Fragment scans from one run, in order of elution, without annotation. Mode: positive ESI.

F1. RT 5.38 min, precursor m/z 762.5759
762.576, 0.26
704.521, 1.00
184.073, 0.16

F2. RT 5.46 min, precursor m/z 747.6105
747.601, 0.33
689.558, 1.00
575.498, 0.02
184.073, 0.34

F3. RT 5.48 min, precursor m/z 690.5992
672.551, 0.04
185.076, 0.20
184.073, 1.00
125.000, 0.02

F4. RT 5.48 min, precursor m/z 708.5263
706.277, 0.18
691.466, 0.22
691.401, 0.51
690.553, 0.13
678.992, 0.53
649.504, 0.04
621.355, 0.17
621.293, 0.19
593.524, 0.04
593.495, 0.12
525.516, 0.08
506.502, 0.11
506.480, 0.11
488.485, 0.30
280.269, 0.06
186.078, 0.07
184.074, 0.46
88.113, 1.00
88.078, 0.16

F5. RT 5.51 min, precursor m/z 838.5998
780.551, 1.00
755.536, 0.03
753.523, 0.05
694.454, 0.01
184.074, 0.11

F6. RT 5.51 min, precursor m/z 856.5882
839.513, 0.10
812.498, 0.05
798.564, 1.00
796.515, 0.02
796.484, 0.18
796.433, 0.18
776.533, 0.04
757.551, 0.39
757.519, 0.07
756.571, 0.14
756.543, 0.20
755.544, 0.35
755.521, 0.15
754.508, 0.05
753.549, 0.07
713.499, 0.07
673.475, 0.04
633.449, 0.20
633.422, 0.04
631.448, 0.10
631.410, 0.12
628.252, 0.17
625.510, 0.04
593.425, 0.10
186.075, 0.06
185.075, 0.13
184.075, 0.46
59.067, 0.06

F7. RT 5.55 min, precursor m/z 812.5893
812.587, 0.34
754.538, 1.00
752.518, 0.02
627.527, 0.02
184.073, 0.13

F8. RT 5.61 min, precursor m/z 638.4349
621.309, 1.00
619.324, 0.04
565.250, 0.13
509.190, 0.19
453.119, 0.05
433.164, 0.02
335.177, 0.04
279.119, 0.01
271.210, 0.01
213.165, 0.01
88.114, 0.08
88.079, 0.01

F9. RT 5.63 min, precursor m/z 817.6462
806.490, 0.02
800.514, 0.02
779.551, 0.01
759.559, 0.09
744.451, 0.04
730.534, 1.00
688.387, 0.07
632.324, 0.03
576.266, 0.04
526.295, 0.02
364.182, 0.01
219.174, 0.06
217.158, 0.02
184.073, 0.14
163.110, 0.01

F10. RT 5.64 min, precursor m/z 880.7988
863.611, 0.01
863.573, 0.01
863.535, 0.01
862.621, 0.07
845.584, 0.02
822.565, 0.03
820.484, 0.03
781.555, 1.00
780.601, 0.02
780.551, 0.55
697.525, 0.03
603.530, 0.06
603.502, 0.03
602.513, 0.02
601.526, 0.01
538.503, 0.03
537.504, 0.05
185.079, 0.02
184.072, 0.14
97.078, 0.02

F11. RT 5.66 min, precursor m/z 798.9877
795.987, 0.04
780.556, 0.04
778.527, 0.27
778.497, 0.08
756.555, 1.00
613.509, 0.10
391.285, 0.10
184.075, 0.71

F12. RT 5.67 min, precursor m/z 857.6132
840.561, 0.12
840.526, 0.05
813.515, 0.30
802.522, 0.03
799.562, 0.11
794.487, 0.03
778.533, 0.05
758.556, 1.00
757.553, 0.47
756.555, 0.72
714.493, 0.04
673.478, 0.03
632.417, 0.02
603.262, 0.11
580.528, 0.52
579.528, 0.39
578.521, 0.29
577.517, 0.08
577.238, 0.02
477.320, 0.02
476.311, 0.06
186.076, 0.03
185.074, 0.09
184.072, 0.43
74.098, 0.03

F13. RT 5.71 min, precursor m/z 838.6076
838.603, 0.21
780.551, 1.00
578.523, 0.01
184.073, 0.12

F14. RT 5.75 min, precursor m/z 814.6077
814.605, 0.18
756.552, 1.00
184.074, 0.13

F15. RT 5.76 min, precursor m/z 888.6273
888.623, 0.21
830.566, 1.00
828.506, 0.01
757.544, 0.02
722.545, 0.02
611.543, 0.01
184.073, 0.11

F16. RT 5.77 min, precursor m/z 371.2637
371.266, 1.00
362.260, 0.60
264.268, 0.25
239.143, 0.07
236.237, 0.05
222.020, 0.22
166.062, 0.04
162.947, 0.39
129.055, 0.05
121.104, 0.01
118.920, 0.02
101.060, 0.01

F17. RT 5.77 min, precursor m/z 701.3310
184.073, 1.00

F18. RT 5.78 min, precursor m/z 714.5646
704.580, 0.04
703.571, 1.00
701.328, 0.01
685.572, 0.02
666.481, 0.33
573.486, 0.61
543.503, 0.02
542.490, 0.26
520.513, 0.03
502.484, 0.02
306.281, 0.02
184.073, 0.30

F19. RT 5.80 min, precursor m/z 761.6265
761.621, 0.11
703.574, 1.00
184.073, 0.28

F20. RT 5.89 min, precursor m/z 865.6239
865.625, 0.22
807.570, 1.00
806.568, 0.08
782.567, 0.20
605.538, 0.02
185.077, 0.01
184.073, 0.13

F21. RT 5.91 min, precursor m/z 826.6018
826.593, 1.00
823.911, 0.01
808.586, 0.01
782.579, 0.01
782.555, 0.01
768.549, 0.18
766.529, 0.01
643.465, 0.01
627.537, 0.04
609.517, 0.01
598.496, 0.01
502.333, 0.01
184.073, 0.12

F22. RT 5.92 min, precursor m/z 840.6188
840.615, 0.22
782.567, 1.00
627.533, 0.01
184.073, 0.12

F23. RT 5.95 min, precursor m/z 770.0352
770.035, 1.00
767.593, 0.03
753.546, 0.03
752.580, 0.04
752.054, 0.03
751.571, 0.10
749.888, 0.03
740.562, 0.07
740.518, 0.03
735.597, 0.21
711.431, 0.05
710.477, 0.07
692.489, 0.04
676.516, 0.07
628.523, 0.02
573.475, 0.03
568.526, 0.02
528.531, 0.04
503.323, 0.03
502.328, 0.04
501.323, 0.03
500.316, 0.05
479.346, 0.02
478.322, 0.05
341.304, 0.02
185.076, 0.05
184.072, 0.69
125.000, 0.05

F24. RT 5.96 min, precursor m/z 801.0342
801.031, 1.00
799.045, 0.03
785.436, 0.01
784.533, 0.03
784.491, 0.01
780.883, 0.05
780.559, 0.01
758.034, 0.02
757.518, 0.18
751.574, 0.02
742.503, 0.03
672.925, 0.01
627.536, 0.03
617.517, 0.03
615.386, 0.02
615.350, 0.01
605.393, 0.04
588.209, 0.01
524.296, 0.03
504.345, 0.01
503.339, 0.01
502.315, 0.01
478.329, 0.01
219.173, 0.13
184.070, 0.12
163.016, 0.01
125.003, 0.01

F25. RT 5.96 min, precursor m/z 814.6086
756.553, 1.00
755.467, 0.01
673.517, 0.16
629.541, 0.51
628.536, 0.11
627.534, 0.07
387.290, 0.01
343.311, 0.02
342.306, 0.03
341.305, 0.02
184.074, 0.15

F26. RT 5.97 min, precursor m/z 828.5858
770.571, 0.13
769.478, 0.99
645.484, 1.00
623.508, 0.09
184.073, 0.13
146.982, 0.04

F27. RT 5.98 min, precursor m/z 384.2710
384.272, 1.00
375.294, 0.04
375.270, 0.13
288.925, 0.18
262.262, 0.07
222.015, 0.12
162.947, 0.32
104.112, 0.04
100.119, 0.07
88.116, 0.03

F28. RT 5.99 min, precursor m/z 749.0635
749.070, 1.00
732.558, 0.11
719.549, 0.04
719.521, 0.10
719.059, 0.02
262.263, 0.02
184.078, 0.04

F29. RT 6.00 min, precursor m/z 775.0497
775.049, 1.00
770.555, 0.03
755.553, 0.06
754.517, 0.10
732.529, 0.05
715.285, 0.02
616.180, 0.01
478.330, 0.03
184.072, 0.09
109.103, 0.01

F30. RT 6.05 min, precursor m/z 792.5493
792.560, 0.56
775.544, 0.08
755.537, 0.02
754.535, 0.03
734.557, 0.28
733.554, 0.05
733.472, 0.02
705.581, 0.01
651.527, 0.02
609.484, 0.02
603.533, 1.00
337.269, 0.01
185.076, 0.01
184.073, 0.08

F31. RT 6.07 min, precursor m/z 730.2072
727.573, 0.10
712.573, 0.02
711.573, 0.01
705.596, 0.05
705.581, 0.02
668.496, 0.04
185.077, 0.08
184.073, 1.00
125.000, 0.03
86.098, 0.01

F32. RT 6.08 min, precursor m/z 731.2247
729.571, 0.06
728.578, 0.05
728.555, 0.03
727.568, 0.06
713.605, 0.02
707.593, 0.05
668.512, 0.05
534.512, 0.02
523.512, 0.01
522.528, 0.02
186.078, 0.06
185.077, 0.17
184.073, 1.00
125.000, 0.04
86.098, 0.02

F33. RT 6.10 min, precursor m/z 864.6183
864.620, 0.18
806.568, 1.00
184.073, 0.11

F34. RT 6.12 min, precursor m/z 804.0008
802.066, 0.02
802.032, 0.02
801.960, 0.02
785.602, 0.02
784.572, 0.31
783.624, 0.01
783.570, 0.65
782.568, 0.96
758.574, 0.13
745.558, 0.01
745.476, 1.00
717.592, 0.02
675.436, 0.01
621.483, 0.97
599.504, 0.05
527.330, 0.03
526.332, 0.01
526.309, 0.03
478.332, 0.01
313.275, 0.03
185.083, 0.06
185.068, 0.03
184.073, 0.69
146.982, 0.04
125.001, 0.05

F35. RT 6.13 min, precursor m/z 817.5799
806.577, 0.04
784.586, 0.03
783.576, 0.02
759.570, 1.00
758.594, 0.02
758.562, 0.10
758.485, 0.02
718.580, 0.01
717.587, 0.01
632.544, 0.01
185.077, 0.03
184.073, 0.21

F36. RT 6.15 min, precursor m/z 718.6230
716.293, 0.01
700.582, 0.05
185.076, 0.21
184.073, 1.00
125.000, 0.03
86.097, 0.01

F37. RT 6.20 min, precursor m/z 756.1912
185.076, 0.10
184.073, 1.00
124.999, 0.04

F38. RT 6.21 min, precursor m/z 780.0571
780.049, 0.06
760.574, 0.41
759.571, 1.00
758.567, 0.69
721.475, 0.27
623.504, 0.05
597.482, 0.24
579.531, 0.02
575.500, 0.07
496.339, 0.02
185.078, 0.05
184.073, 0.47
146.981, 0.03
124.999, 0.02

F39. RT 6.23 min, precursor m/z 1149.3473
1149.338, 0.46
783.568, 0.02
782.558, 0.50
781.550, 0.47
780.546, 0.53
761.585, 0.01
760.572, 0.14
759.566, 0.39
758.566, 1.00
722.481, 0.06
721.496, 0.01
721.465, 0.05
598.486, 0.02
597.490, 0.02
576.502, 0.01
575.499, 0.01
502.329, 0.01
184.073, 0.14

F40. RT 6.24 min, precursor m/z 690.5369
690.537, 1.00
549.485, 0.30
450.295, 0.01
184.074, 0.27
125.000, 0.01

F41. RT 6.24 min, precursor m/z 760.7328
758.143, 0.10
498.346, 0.02
497.339, 0.02
186.078, 0.32
185.076, 0.56
184.074, 1.00
125.001, 0.07
86.098, 0.03

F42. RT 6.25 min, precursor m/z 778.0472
778.041, 1.00
775.587, 0.01
760.567, 0.04
759.554, 0.02
758.574, 0.02
737.462, 0.01
664.257, 0.01
649.925, 0.04
649.904, 0.01
649.427, 0.01
637.421, 0.02
623.502, 0.02
576.500, 0.03
575.515, 0.01
575.504, 0.01
575.492, 0.02
504.338, 0.01
503.328, 0.05
502.329, 0.15
502.255, 0.01
496.345, 0.01
479.338, 0.01
479.329, 0.02
478.329, 0.09
478.257, 0.01
443.247, 0.01
319.193, 0.01
184.073, 0.02

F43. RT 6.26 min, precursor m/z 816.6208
816.609, 0.29
808.579, 0.04
758.566, 1.00
184.074, 0.15

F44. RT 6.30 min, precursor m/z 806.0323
806.034, 0.03
787.617, 0.02
786.581, 0.36
785.584, 1.00
784.583, 0.88
781.549, 0.04
780.570, 0.01
758.564, 0.01
747.570, 0.01
747.494, 0.23
746.474, 0.05
649.533, 0.01
648.508, 0.01
623.500, 0.16
622.491, 0.03
601.521, 0.02
523.368, 0.01
185.077, 0.04
184.074, 0.82
146.984, 0.02

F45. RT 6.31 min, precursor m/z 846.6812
810.614, 0.01
810.584, 0.02
809.575, 0.03
808.580, 0.04
807.562, 0.02
788.594, 0.09
787.590, 0.02
787.480, 0.08
787.439, 0.02
786.501, 0.01
786.459, 0.01
785.566, 0.03
784.591, 0.02
784.560, 0.02
759.571, 1.00
758.570, 0.17
747.568, 0.18
746.570, 0.05
746.551, 0.03
663.435, 0.04
629.538, 0.02
579.544, 0.01
185.077, 0.02
184.073, 0.18

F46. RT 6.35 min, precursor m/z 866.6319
866.628, 0.27
808.580, 1.00
783.577, 0.01
767.547, 0.01
767.524, 0.02
766.540, 0.01
626.517, 0.02
184.073, 0.11

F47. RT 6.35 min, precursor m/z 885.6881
885.694, 0.13
882.822, 0.02
825.548, 0.01
806.554, 0.03
786.590, 0.84
785.585, 0.79
784.582, 1.00
782.067, 0.02
607.544, 0.01
185.077, 0.04
184.073, 0.35
125.000, 0.01

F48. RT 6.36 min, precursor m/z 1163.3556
808.571, 0.02
787.593, 0.02
786.591, 0.03
785.592, 0.10
785.576, 0.12
784.589, 1.00
782.576, 0.03
780.567, 0.02
759.596, 0.02
759.562, 0.07
758.566, 0.53
746.571, 0.07
184.071, 0.12

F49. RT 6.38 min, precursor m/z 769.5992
752.548, 0.09
628.529, 0.22
627.522, 0.04
626.522, 0.04
580.537, 1.00
579.535, 0.10
328.293, 0.01
184.073, 0.09

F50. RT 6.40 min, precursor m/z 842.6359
842.633, 0.21
784.583, 1.00
184.073, 0.13

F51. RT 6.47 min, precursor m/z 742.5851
601.516, 1.00
184.073, 0.11

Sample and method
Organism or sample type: Homo sapiens
Treatment: rest
Clinical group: healthy control
Method: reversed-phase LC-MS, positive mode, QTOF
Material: plasma
Project: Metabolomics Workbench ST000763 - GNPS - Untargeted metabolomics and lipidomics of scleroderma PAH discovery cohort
